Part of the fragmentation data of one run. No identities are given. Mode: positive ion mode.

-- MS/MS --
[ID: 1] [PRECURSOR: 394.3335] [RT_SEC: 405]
99.114/40
107.068/87
112.986/53
127.147/40
133.083/320
134.092/42
149.021/45
151.094/47
152.079/47
177.109/76
183.208/80
194.858/40
195.121/1000
196.125/244
223.152/40
243.232/84
264.997/44
373.189/55
373.324/42
377.323/960
378.325/251
391.764/51

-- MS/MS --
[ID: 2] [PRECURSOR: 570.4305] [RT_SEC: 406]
105.068/91
133.084/185
177.109/182
183.210/61
221.136/100
265.161/53
271.261/88
315.287/69
371.226/404
372.228/92
553.428/1000
554.431/291
555.435/76

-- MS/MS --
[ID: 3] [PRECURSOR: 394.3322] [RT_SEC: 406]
107.067/47
133.085/243
151.093/47
177.088/42
195.121/1000
196.125/102
377.324/602
378.327/230
379.324/48

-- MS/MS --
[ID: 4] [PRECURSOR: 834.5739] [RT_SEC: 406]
131.068/132
133.086/293
134.095/132
150.105/132
176.105/132
197.132/150
209.136/132
267.085/132
309.181/126
353.208/174
365.135/180
394.213/132
569.402/132
573.365/174
615.950/138
635.387/431
636.383/335
637.388/204
817.586/1000
818.585/245
819.589/192
826.650/150

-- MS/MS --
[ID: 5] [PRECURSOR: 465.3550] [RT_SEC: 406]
117.088/73
133.086/819
134.088/82
177.112/428
183.210/105
195.119/137
221.136/195
222.147/73
239.147/172
254.139/85
259.181/79
271.259/108
276.713/87
283.173/1000
284.176/230
295.212/76
315.288/160
328.210/73
377.324/79
385.181/76
421.348/108
445.268/82

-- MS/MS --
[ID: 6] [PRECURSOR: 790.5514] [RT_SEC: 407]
89.059/129
133.084/419
177.106/350
280.236/115
308.168/106
309.184/157
310.188/106
311.212/106
315.290/207
316.297/152
327.193/106
349.199/115
365.125/106
447.356/138
491.386/111
508.204/106
591.356/806
592.373/221
773.560/1000
774.565/682
775.556/299
787.357/120

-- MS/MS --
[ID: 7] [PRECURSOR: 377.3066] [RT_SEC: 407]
133.083/351
151.098/45
177.111/92
183.206/68
192.903/42
195.121/1000
196.124/85
197.123/43
296.039/45

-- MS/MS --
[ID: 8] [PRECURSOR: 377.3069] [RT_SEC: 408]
99.122/83
107.074/70
114.132/73
116.052/77
125.137/93
133.084/573
141.164/77
151.095/317
177.109/260
178.113/80
183.211/177
195.121/1000
196.127/67
197.123/57
207.996/63
227.237/147
229.108/83
271.261/50
309.191/70
337.110/93

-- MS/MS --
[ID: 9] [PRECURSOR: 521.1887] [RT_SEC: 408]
105.031/1000
105.069/875
107.037/296
118.976/261
121.065/261
123.040/443
143.100/273
199.121/284
216.091/273
235.152/284
240.983/261
243.225/307
263.107/341
289.092/307
329.187/386
357.214/273
439.368/273
448.164/284
498.488/296
508.514/273
518.384/386
519.333/432

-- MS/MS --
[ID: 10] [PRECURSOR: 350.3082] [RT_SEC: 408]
133.031/43
133.085/229
151.095/1000
152.098/103
257.247/44
333.299/294
334.300/41

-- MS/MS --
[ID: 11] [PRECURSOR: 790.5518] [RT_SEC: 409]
127.142/216
133.084/464
185.073/216
191.145/237
193.119/258
227.150/247
235.109/206
255.033/258
263.141/206
265.155/216
287.264/247
397.243/227
420.261/278
424.113/216
447.242/227
536.046/278
591.354/1000
592.370/247
707.308/216
722.073/237
773.562/990
774.568/330

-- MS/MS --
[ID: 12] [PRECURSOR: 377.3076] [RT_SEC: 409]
107.069/41
111.117/52
114.134/52
127.146/54
131.105/54
133.085/361
134.091/54
141.161/56
151.099/146
155.177/43
177.107/90
178.115/41
183.213/45
184.211/41
195.120/1000
196.122/75
234.085/56
271.267/54
281.136/41
352.192/43

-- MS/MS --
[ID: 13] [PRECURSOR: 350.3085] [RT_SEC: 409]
89.055/47
127.151/43
133.085/172
151.095/1000
152.097/53
183.212/112
187.987/45
250.167/43
257.245/43
325.069/40
332.191/40
333.295/271
334.297/119

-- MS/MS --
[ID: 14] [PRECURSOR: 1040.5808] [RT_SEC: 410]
105.070/1000
133.084/279
142.055/237
167.076/247
186.089/247
205.102/258
207.117/237
225.122/742
251.140/946
251.171/355
271.159/269
329.191/473
507.273/344
537.128/269
567.304/398
611.323/312
632.076/247
745.385/258
867.370/258
973.479/258
1023.617/312
1024.589/322

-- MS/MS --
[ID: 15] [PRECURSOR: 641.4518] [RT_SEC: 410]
133.085/297
161.114/61
177.110/282
178.115/122
183.209/163
228.233/61
239.144/63
265.157/92
267.173/61
271.265/90
286.209/68
307.167/73
309.187/85
315.285/100
329.125/61
353.214/88
415.252/97
436.323/63
459.277/1000
460.282/231
461.278/71
466.382/83

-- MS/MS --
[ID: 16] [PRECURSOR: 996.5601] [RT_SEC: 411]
105.069/1000
121.061/300
123.119/192
133.086/208
134.099/192
139.036/208
147.078/223
170.091/200
185.076/285
223.141/231
225.123/515
226.130/200
249.127/285
251.142/816
252.145/539
259.119/223
303.149/215
339.167/192
368.106/200
385.176/392
979.585/308
980.586/246

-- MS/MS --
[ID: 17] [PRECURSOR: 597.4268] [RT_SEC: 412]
133.085/315
135.102/91
177.110/493
178.117/133
183.209/199
201.166/98
221.139/164
243.151/101
265.167/98
271.269/91
283.175/101
294.185/101
309.190/154
311.208/98
315.293/115
327.194/301
371.226/98
397.246/115
415.252/1000
416.253/315
417.262/87
595.242/129

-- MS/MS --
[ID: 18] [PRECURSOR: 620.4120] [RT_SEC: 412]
123.117/683
159.117/634
175.085/609
177.112/634
179.112/537
243.154/561
256.161/561
271.149/634
286.135/561
305.137/585
307.157/609
319.228/537
370.173/561
399.958/585
416.272/1000
418.281/609
433.239/561
437.228/927
485.249/561
580.367/561
592.740/561
617.490/707

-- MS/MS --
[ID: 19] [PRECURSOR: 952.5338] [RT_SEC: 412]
103.054/184
105.070/1000
121.067/190
221.138/239
225.126/632
226.134/270
251.142/987
252.144/595
253.154/258
315.178/159
327.172/178
329.188/196
375.192/159
385.180/184
435.212/172
507.266/215
523.264/196
831.500/196
935.552/478
936.559/325
938.578/184
950.700/221

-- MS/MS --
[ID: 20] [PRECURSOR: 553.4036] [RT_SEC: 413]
133.084/551
177.111/428
178.118/65
183.213/205
221.137/226
245.120/67
271.263/106
283.164/126
315.289/117
316.293/65
327.195/202
328.199/65
355.273/65
371.224/1000
372.230/138
381.193/73
384.734/76
481.389/85
489.748/67
536.352/73
536.999/70
551.329/152

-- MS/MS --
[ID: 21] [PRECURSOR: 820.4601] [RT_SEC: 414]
105.066/241
132.085/103
133.085/134
161.113/111
199.194/103
227.124/174
250.988/107
251.145/368
252.140/166
365.129/130
699.421/170
700.418/127
701.392/99
739.102/99
788.442/99
801.586/115
803.465/217
804.476/241
806.485/154
817.395/138
818.397/134
818.614/1000

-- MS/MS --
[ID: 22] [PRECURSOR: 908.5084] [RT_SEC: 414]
105.067/643
107.084/436
121.061/238
127.037/218
133.083/346
139.116/287
225.119/297
251.142/1000
252.146/436
253.147/218
271.150/228
315.177/238
375.198/376
426.245/238
465.745/257
741.444/267
787.474/297
889.660/228
891.513/327
892.534/396
905.165/247
906.670/831

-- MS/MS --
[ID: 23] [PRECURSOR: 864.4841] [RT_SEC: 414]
105.069/1000
147.078/154
171.118/144
173.091/138
208.077/128
209.122/176
225.125/287
227.129/277
251.141/622
259.129/149
267.049/133
315.181/133
327.173/181
329.189/234
337.096/207
477.270/186
614.308/144
639.364/223
743.438/303
847.488/309
848.495/223
862.649/489

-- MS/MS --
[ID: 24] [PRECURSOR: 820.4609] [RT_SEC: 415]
103.053/152
105.069/500
106.075/115
121.063/98
125.057/115
163.112/115
186.082/156
190.108/123
191.096/106
225.130/127
243.232/127
249.039/98
251.139/328
329.189/184
491.100/98
699.410/271
803.471/430
803.593/119
804.472/164
805.476/115
805.517/106
818.616/1000

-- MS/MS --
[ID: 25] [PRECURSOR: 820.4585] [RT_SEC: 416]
105.068/211
106.073/77
118.091/90
156.075/110
161.094/84
203.820/80
215.139/87
243.231/161
251.143/211
284.198/94
365.137/110
475.995/90
508.043/100
569.430/104
595.352/104
681.366/87
699.409/214
801.596/100
803.469/298
817.395/107
817.503/80
818.615/1000

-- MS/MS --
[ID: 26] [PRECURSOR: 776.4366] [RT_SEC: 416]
105.069/689
117.093/130
123.112/130
131.082/141
149.095/175
181.105/153
225.124/209
243.227/187
249.165/232
251.143/181
273.189/141
411.256/141
515.148/175
521.319/136
565.426/158
587.413/136
655.379/362
656.384/175
758.582/141
759.438/497
774.454/203
774.593/1000

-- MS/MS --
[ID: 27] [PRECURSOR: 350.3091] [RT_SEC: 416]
108.002/49
108.072/73
112.119/43
133.085/151
151.094/1000
152.098/125
291.083/41
324.292/49
333.301/179
334.300/118
338.197/47
341.198/47

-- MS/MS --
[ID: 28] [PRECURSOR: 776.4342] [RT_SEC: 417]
133.081/121
177.105/126
203.179/141
221.141/106
240.147/116
265.162/151
325.109/111
349.307/141
397.162/121
433.193/116
437.323/111
518.162/111
609.729/151
655.385/157
656.377/222
757.572/344
759.446/126
759.560/151
760.442/141
761.479/116
761.566/146
774.591/1000

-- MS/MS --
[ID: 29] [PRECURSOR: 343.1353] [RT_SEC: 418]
105.032/486
106.035/70
128.063/76
163.073/1000
163.104/79
164.075/292
165.081/52
185.028/61
213.163/58
240.224/64
254.176/67
271.129/70
309.206/49
327.069/67
328.285/58
341.259/79

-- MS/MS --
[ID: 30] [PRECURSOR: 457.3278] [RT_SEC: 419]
175.101/778
177.110/667
181.121/611
192.062/583
221.138/528
229.222/528
241.985/556
265.168/667
269.227/750
270.063/583
273.971/583
282.975/639
359.170/528
379.172/667
379.297/528
411.257/667
415.188/1000
416.061/944
421.380/667
434.082/778
435.161/639
446.969/639

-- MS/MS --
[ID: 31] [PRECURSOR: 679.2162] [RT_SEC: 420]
226.142/45
337.102/678
338.107/119
339.106/48
365.133/1000
366.137/299
669.449/42
675.476/56
675.972/55
676.459/78

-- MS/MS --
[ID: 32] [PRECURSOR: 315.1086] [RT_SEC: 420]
105.032/198
106.039/63
149.057/1000
150.060/153
169.115/58
171.135/43
177.089/88
297.279/43
313.162/65

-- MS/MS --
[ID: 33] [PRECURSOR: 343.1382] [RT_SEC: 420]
105.032/307
163.074/1000
164.077/219
171.117/44

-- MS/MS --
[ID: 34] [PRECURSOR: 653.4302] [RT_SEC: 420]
163.071/49
337.103/1000
338.105/248
365.137/41

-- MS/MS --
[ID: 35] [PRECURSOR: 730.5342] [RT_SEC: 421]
124.087/377
133.084/304
155.177/435
163.101/319
177.117/304
243.230/406
244.234/304
273.035/377
293.183/319
337.097/435
341.169/348
385.187/333
467.372/507
468.373/710
479.276/304
495.308/362
505.130/406
521.399/493
550.289/362
637.516/333
669.302/319
713.539/1000

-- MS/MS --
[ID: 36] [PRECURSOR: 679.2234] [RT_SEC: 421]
337.103/645
338.103/134
365.134/1000
366.137/267
675.971/48
677.482/41

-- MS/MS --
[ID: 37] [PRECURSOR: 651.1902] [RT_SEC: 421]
163.071/64
241.251/54
337.102/1000
338.104/161
339.121/48
644.948/82
645.948/45
648.471/69
648.483/65

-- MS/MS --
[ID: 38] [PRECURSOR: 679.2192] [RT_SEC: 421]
337.104/426
338.108/90
365.133/1000
366.136/221
367.141/49

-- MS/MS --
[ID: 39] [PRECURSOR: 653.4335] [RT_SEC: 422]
337.102/1000
338.105/287
339.109/89
365.133/46

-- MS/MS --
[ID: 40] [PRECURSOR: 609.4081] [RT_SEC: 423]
122.062/333
124.078/242
125.128/424
131.086/232
133.085/384
137.132/242
163.074/768
164.088/273
164.108/252
195.118/262
221.114/374
273.172/273
334.196/242
365.134/505
395.368/1000
396.371/293
411.363/758
600.917/333
601.002/262
601.930/394
603.404/555
603.895/565

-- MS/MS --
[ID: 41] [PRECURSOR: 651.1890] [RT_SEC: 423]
123.115/41
125.055/53
337.102/1000
338.107/332
339.109/103
365.135/91
599.351/41
647.468/106
648.470/135
649.475/92

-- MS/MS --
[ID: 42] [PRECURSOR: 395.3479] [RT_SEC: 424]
105.067/176
107.071/199
117.068/290
129.073/176
141.956/183
145.098/405
157.094/191
159.112/519
177.089/183
177.109/321
187.148/290
195.120/1000
200.145/275
261.227/183
261.252/259
269.234/183
275.264/435
278.250/183
289.282/252
364.730/206
377.323/756
378.326/389

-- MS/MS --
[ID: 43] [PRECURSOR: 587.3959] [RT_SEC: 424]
109.100/245
124.076/284
133.083/686
221.137/245
236.088/294
288.072/216
331.181/206
337.095/255
353.217/216
377.215/216
390.236/216
396.688/265
486.550/235
533.246/235
578.912/1000
579.406/500
579.918/549
580.403/235
581.383/627
581.884/422
582.873/226
585.383/608

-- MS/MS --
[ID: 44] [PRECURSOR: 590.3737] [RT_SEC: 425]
133.082/208
177.109/146
210.114/75
221.135/99
276.154/66
329.301/63
337.103/166
338.104/60
349.772/62
365.133/117
374.267/61
411.361/75
578.910/323
579.411/307
579.911/93
580.400/89
581.386/234
581.891/124
582.393/65
587.422/1000
587.924/831
588.424/251

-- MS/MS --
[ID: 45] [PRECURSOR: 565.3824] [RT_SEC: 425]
133.086/189
171.112/197
188.112/172
309.688/189
320.241/197
328.264/197
333.185/197
337.089/180
352.241/246
374.773/197
377.226/197
426.257/197
431.007/205
461.258/189
524.094/205
531.466/180
546.336/180
556.893/1000
557.392/541
558.875/205
559.416/180
560.367/180

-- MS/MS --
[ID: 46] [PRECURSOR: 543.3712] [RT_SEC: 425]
111.069/109
133.082/265
146.093/73
177.112/119
243.145/134
333.188/80
349.768/68
377.219/78
437.277/68
498.493/68
510.000/90
523.407/85
529.360/109
534.394/102
534.881/1000
535.387/371
535.885/112
536.381/119
537.360/155
537.858/151
539.291/66
540.446/248

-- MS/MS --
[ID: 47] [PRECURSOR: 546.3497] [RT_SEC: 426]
89.057/92
102.068/73
133.082/115
155.097/78
221.130/118
263.165/109
286.202/78
321.124/76
337.103/218
344.146/73
350.270/73
391.195/76
428.261/120
534.883/473
535.381/280
535.879/244
537.354/157
537.870/120
538.363/126
543.395/748
543.897/1000
544.402/252

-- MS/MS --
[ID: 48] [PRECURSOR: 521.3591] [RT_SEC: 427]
117.092/60
133.084/170
177.090/52
177.108/74
199.127/108
218.238/60
243.154/60
254.148/58
254.195/56
265.161/54
295.687/60
397.243/62
415.261/54
416.320/52
509.743/54
512.870/1000
513.368/621
513.868/355
514.370/82
515.347/251
515.850/138
516.359/142

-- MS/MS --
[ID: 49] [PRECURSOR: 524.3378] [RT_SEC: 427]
113.132/92
124.076/104
177.091/92
177.127/64
199.121/126
232.130/64
254.146/77
333.184/72
335.187/64
417.235/79
466.706/67
512.870/444
513.370/424
513.870/184
515.345/278
515.850/385
516.349/154
521.210/122
521.381/1000
521.885/772
522.223/154
522.384/243

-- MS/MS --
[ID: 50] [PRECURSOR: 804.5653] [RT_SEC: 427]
117.091/306
118.076/292
177.087/292
178.110/306
184.073/417
206.994/306
298.975/292
320.191/319
343.224/292
356.875/319
365.127/972
405.187/306
467.815/319
523.848/333
556.331/306
560.263/333
569.297/431
591.356/1000
613.342/333
689.491/347
695.366/306
801.486/319

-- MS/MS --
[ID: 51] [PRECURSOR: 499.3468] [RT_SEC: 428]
102.066/105
124.078/118
133.084/167
144.077/100
177.114/156
221.133/115
243.145/111
254.140/92
277.100/92
285.268/88
329.307/90
384.234/188
392.753/132
395.731/85
490.856/1000
491.357/733
491.858/289
492.354/150
493.335/312
493.834/211
496.419/156
496.839/96

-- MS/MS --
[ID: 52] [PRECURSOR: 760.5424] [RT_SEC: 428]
117.065/274
133.086/345
139.994/286
177.114/310
201.084/274
221.141/643
227.126/262
300.082/262
309.185/310
327.194/274
337.101/274
459.288/286
491.302/250
538.326/262
547.332/1000
548.337/405
619.384/286
645.416/321
674.114/250
743.547/381
746.026/262
757.485/321

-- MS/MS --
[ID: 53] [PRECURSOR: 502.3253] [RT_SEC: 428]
133.085/101
177.092/101
177.110/241
197.224/96
221.140/91
222.141/91
232.124/104
286.286/93
308.217/106
384.236/119
384.738/106
395.216/132
421.234/91
490.854/1000
491.355/909
491.855/337
493.332/624
493.838/409
494.334/114
499.367/803
499.869/660
500.376/337

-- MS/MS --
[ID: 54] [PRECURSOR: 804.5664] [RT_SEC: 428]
119.085/722
161.117/667
215.140/639
260.231/527
263.142/555
310.188/527
366.140/527
389.691/527
397.148/555
398.246/611
415.246/527
451.258/555
455.181/527
465.331/417
483.367/527
591.355/1000
592.353/833
593.374/527
600.738/611
765.494/667
765.554/583
768.390/583

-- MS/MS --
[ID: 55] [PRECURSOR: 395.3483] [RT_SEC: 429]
91.051/359
95.084/331
105.067/359
117.069/409
119.084/254
131.084/271
133.099/746
145.099/1000
147.112/508
148.115/254
151.147/249
157.097/298
159.114/829
161.130/249
173.132/519
187.144/420
199.144/343
213.161/254
241.193/343
247.242/420
255.209/702
275.272/287

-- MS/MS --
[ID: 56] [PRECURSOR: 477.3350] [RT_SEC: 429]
102.066/120
133.083/109
175.093/49
177.110/109
221.136/93
232.137/51
333.181/64
362.220/109
370.737/86
373.205/78
418.099/51
441.314/66
457.360/53
468.844/1000
469.346/568
469.846/253
470.346/78
470.848/58
471.319/386
471.822/299
472.314/140
475.332/69

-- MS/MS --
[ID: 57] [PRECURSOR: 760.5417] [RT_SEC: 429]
117.088/377
133.086/710
177.109/348
197.059/348
224.131/348
225.222/333
265.165/290
266.176/333
295.191/290
307.153/333
344.153/290
365.135/550
410.117/290
421.313/319
454.351/391
462.096/333
467.772/333
547.330/1000
660.699/319
743.539/319
744.555/478
751.461/319

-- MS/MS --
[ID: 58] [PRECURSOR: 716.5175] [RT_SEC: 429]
105.067/93
111.042/93
116.109/106
134.092/106
175.098/116
203.082/111
221.137/148
231.207/120
241.146/116
265.159/176
309.189/102
318.259/97
327.202/106
337.097/185
381.104/102
398.246/97
415.246/97
503.305/1000
504.312/481
606.341/102
623.776/102
699.516/148

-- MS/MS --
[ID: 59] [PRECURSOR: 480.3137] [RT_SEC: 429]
103.068/111
133.085/137
141.113/122
141.163/148
155.100/115
298.215/104
347.303/122
352.743/119
362.225/156
371.234/152
373.703/170
436.319/133
468.844/849
469.345/1000
469.847/278
470.341/304
471.322/860
471.826/604
472.326/148
477.356/563
477.857/345
478.357/282

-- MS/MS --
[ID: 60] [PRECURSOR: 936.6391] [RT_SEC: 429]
111.077/667
133.084/766
150.095/766
159.117/633
261.108/700
329.302/700
329.927/667
347.247/1000
365.135/1000
385.179/766
429.205/800
475.124/700
477.297/633
521.281/700
523.257/633
618.380/733
620.884/766
715.128/667
778.409/667
806.600/667
835.200/800
890.042/833

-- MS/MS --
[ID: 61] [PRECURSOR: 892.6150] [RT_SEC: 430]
117.088/338
177.109/338
223.146/338
264.043/294
265.155/294
286.293/324
297.934/397
323.222/309
329.291/309
354.906/294
467.346/294
517.185/294
541.079/294
573.352/309
589.849/294
705.722/309
727.393/294
825.055/294
875.628/1000
876.635/941
877.622/412
890.470/412

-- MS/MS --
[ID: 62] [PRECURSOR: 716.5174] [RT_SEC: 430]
115.110/152
116.116/146
117.091/146
121.100/152
133.084/496
133.102/205
177.053/146
177.112/364
217.188/139
221.138/152
309.192/146
337.098/298
347.249/139
353.223/172
365.125/225
366.213/166
379.240/139
385.175/179
503.304/1000
504.309/404
636.422/159
713.377/185

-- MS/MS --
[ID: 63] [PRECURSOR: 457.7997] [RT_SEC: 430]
133.082/67
177.112/96
221.135/61
232.126/82
325.286/84
340.204/79
349.224/56
351.197/168
362.235/60
397.230/56
437.239/72
437.815/53
438.320/84
446.833/308
447.335/375
447.831/77
448.382/61
449.309/1000
449.807/280
450.310/60
455.341/156
455.841/100

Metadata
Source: Homo sapiens
Instrument: maXis
Study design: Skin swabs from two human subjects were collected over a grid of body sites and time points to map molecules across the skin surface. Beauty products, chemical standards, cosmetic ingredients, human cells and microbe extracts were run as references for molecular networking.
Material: skin swab
Title: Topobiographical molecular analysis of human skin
